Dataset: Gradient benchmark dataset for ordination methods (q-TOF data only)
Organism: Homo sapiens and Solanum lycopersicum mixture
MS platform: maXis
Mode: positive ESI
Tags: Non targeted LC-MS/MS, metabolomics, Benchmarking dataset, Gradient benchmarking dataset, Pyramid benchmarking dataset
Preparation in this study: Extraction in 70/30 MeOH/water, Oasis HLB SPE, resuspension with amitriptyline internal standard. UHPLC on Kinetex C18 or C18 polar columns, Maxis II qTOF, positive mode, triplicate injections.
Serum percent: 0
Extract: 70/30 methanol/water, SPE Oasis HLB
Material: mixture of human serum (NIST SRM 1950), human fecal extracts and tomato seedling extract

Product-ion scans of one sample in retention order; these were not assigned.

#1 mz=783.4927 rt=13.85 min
95.0843	4
125.0001	4
184.0726	100
185.0773	4
215.1792	4
311.2584	5
322.2499	4
505.2769	16
519.2945	16
783.5021	86

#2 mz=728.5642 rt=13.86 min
184.0732	42
259.2377	10
262.2547	25
276.2682	100
277.2704	25
294.2762	14
530.4854	10
548.5010	14
685.4384	29
686.4418	17

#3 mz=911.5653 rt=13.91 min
437.2061	6
542.3818	4
655.3212	7
745.4826	13
911.5730	100

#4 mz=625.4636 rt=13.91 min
393.9696	3
455.9883	3
475.9942	4
477.9875	6
540.0065	13
541.0104	5
558.0171	5
622.0287	100
623.0322	41

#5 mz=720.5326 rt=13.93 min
184.0738	2
240.2162	1
251.1653	2
264.2701	2
265.1011	2
495.2625	2
622.0310	2
625.4352	1
717.5355	3
720.5377	100

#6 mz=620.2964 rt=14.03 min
460.2240	7
461.2330	9
477.9889	8
533.2535	7
540.0070	22
558.0179	7
561.2854	100
562.2886	37
563.2921	5
593.2761	14

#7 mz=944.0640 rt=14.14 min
313.2741	100
335.1473	21
335.2586	87
409.1904	22
497.3132	29
809.4654	51
810.4717	31
811.4727	34
940.5969	81
941.5920	25

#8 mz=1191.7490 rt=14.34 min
261.2211	18
335.2566	45
337.2718	10
409.1802	8
497.3118	100
498.3137	23
571.2418	10
831.4520	28
832.4568	17
833.4521	15

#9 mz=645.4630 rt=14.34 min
95.0886	7
159.1145	5
237.2227	5
333.2041	34
334.2110	9
389.2295	13
517.3875	5
643.2924	16
643.5196	5
645.4686	100

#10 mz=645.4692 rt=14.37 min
165.0568	7
175.1070	5
313.2646	9
333.2040	46
334.2074	8
335.2235	9
389.2339	26
390.2256	9
643.2856	19
645.4714	100

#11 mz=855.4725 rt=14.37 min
159.0910	5
283.0157	7
335.2536	6
519.2952	18
520.2930	5
797.5189	100
798.5229	42
799.5126	11

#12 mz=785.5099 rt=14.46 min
184.0733	100
185.0804	6
507.2845	6
519.2910	4

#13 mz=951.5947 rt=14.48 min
241.1243	4
305.1741	4
315.2034	4
324.9914	4
673.3765	8
681.3553	6
785.5066	4
790.5598	4
951.6043	100

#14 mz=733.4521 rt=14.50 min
137.0588	24
175.1093	9
184.0727	16
249.1821	18
277.1804	100
278.1832	10
278.2863	14
313.2739	9
589.4492	39
590.4498	12

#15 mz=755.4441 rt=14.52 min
184.0739	100
253.1451	3
317.1699	4
627.4586	4
628.4541	3
629.4372	30
630.4395	9
648.4531	3
755.4489	10

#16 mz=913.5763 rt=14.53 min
189.1381	6
193.0837	4
253.1045	5
277.2380	4
657.3466	9
659.3665	13
685.4584	4
798.5050	5
824.4644	4
913.5895	100

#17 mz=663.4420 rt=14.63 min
377.2652	12
383.1393	8
439.2030	27
495.2035	8
495.2643	100
496.2765	35
551.3250	50
552.3320	17
607.3847	8
608.3945	10

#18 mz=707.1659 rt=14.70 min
225.0446	7
299.0615	8
355.0681	12
356.0685	9
357.0657	13
361.0316	8
373.1017	7
495.2705	7
551.3244	8
707.1675	100

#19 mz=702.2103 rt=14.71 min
223.0633	47
225.0434	22
285.0079	41
299.0623	59
300.0601	19
341.0193	17
355.0693	100
356.0707	41
357.0731	19
359.0286	53

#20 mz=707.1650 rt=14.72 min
223.0630	7
285.0070	5
299.0613	6
300.0623	5
355.0695	9
356.0723	7
357.0691	12
358.0673	5
361.0280	8
707.1699	100

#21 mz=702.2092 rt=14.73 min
223.0640	44
225.0436	22
285.0082	39
299.0610	50
355.0689	100
356.0698	31
357.0683	17
359.0275	39
371.0991	18
429.0882	20

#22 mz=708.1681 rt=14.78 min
299.0623	10
301.0588	9
357.0709	8
358.0683	11
361.0273	7
495.2646	9
551.3244	14
597.4877	7
607.3961	7
708.1719	100

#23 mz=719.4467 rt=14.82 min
137.0604	35
203.1807	17
231.1754	17
249.1849	35
277.1798	100
278.1806	25
295.1839	9
589.4449	52
590.4517	18
593.4528	11

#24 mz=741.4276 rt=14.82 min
277.1744	10
306.2792	20
314.2809	12
337.2701	10
627.4596	11
629.4414	100
630.4402	52
647.4500	18
739.4802	9
741.4314	62

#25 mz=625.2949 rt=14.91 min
393.9724	4
413.9762	3
475.9929	4
477.9892	7
540.0067	17
541.0061	4
558.0159	5
622.0284	100
623.0316	31

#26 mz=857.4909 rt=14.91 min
397.1700	5
519.2930	8
521.3056	14
597.4859	6
598.4958	6
799.4489	8
799.5334	100
800.4666	4
800.5364	54
801.5526	14

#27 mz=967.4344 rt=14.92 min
119.0642	5
125.0966	4
239.0943	5
359.0257	4
519.2928	8
799.3443	5
799.5325	100
800.5353	42
801.5336	19
965.6111	20

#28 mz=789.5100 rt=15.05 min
184.0757	34
484.2918	5
511.2945	15
512.2930	5
533.2752	16
608.5549	5
613.4709	6
626.5674	5
787.5214	18
789.5120	100

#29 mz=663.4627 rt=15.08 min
349.2046	10
439.2044	34
440.2011	7
495.2665	100
496.2701	36
551.3323	44
552.3326	8
607.3878	29
608.3998	8
661.4615	24

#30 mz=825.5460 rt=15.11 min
209.0821	6
261.2226	6
325.1514	6
343.1692	6
353.1583	5
519.2946	17
547.3234	27
656.5067	5
685.4398	5
825.5484	100
